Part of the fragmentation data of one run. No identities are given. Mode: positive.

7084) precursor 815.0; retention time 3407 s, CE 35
242.2	11
341.8	6
344.0	15
345.9	16
438.0	85
439.0	14
440.0	100
441.1	12
442.0	20
457.5	6
532.1	10
534.1	16
617.2	5
619.2	6

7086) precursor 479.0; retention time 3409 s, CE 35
437.9	100
438.9	17
455.6	8

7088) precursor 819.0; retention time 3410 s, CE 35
242.2	10
346.0	13
348.0	15
437.9	24
439.3	12
440.0	100
441.2	35
442.1	96
443.0	24
444.1	20
459.1	13
533.9	17
535.9	17
621.1	8

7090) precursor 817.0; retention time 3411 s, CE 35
244.1	6
343.9	6
346.1	15
348.1	7
438.1	26
439.2	8
440.0	100
441.1	22
442.0	52
457.6	5
533.9	10
619.1	6

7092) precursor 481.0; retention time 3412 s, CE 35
438.0	22
439.3	21
440.0	100
441.1	16
457.5	11

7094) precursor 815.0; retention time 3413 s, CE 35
242.1	8
344.0	19
346.0	14
438.0	100
439.0	16
440.0	90
441.0	10
442.0	11
455.5	5
457.6	5
532.0	15
534.1	13
617.1	6
619.0	6

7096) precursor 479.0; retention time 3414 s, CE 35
438.0	100
439.0	17
455.5	11

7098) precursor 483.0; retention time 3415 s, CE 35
439.9	31
440.9	34
441.9	100
443.0	17
459.3	13

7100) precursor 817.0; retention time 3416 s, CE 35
242.2	7
344.1	10
346.0	14
348.0	6
438.0	44
439.2	12
440.0	100
441.0	17
442.0	33
457.7	6
531.9	5
534.0	13
536.0	4
619.0	7

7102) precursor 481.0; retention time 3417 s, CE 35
438.3	100
439.5	31
440.1	79
455.6	9
457.5	11

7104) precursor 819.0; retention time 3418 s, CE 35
242.2	8
244.2	9
346.0	19
348.0	18
437.9	19
439.3	7
440.0	99
441.0	21
442.0	100
442.9	15
444.0	15
457.5	8
533.8	17
535.9	13

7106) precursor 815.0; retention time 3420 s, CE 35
242.2	11
344.0	18
346.0	14
437.9	100
439.0	15
440.0	99
441.1	12
442.1	20
455.4	7
457.5	6
531.9	15
533.9	15
617.1	5
619.1	5

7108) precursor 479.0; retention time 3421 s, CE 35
438.0	100
439.0	16
455.6	8

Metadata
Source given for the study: Lotus japonicus
Instrument: LTQ-FT (Thermo Fisher Scientific)
Sample: ecotype: B-129; organism: Lotus japonicus; tissue: flower
Title: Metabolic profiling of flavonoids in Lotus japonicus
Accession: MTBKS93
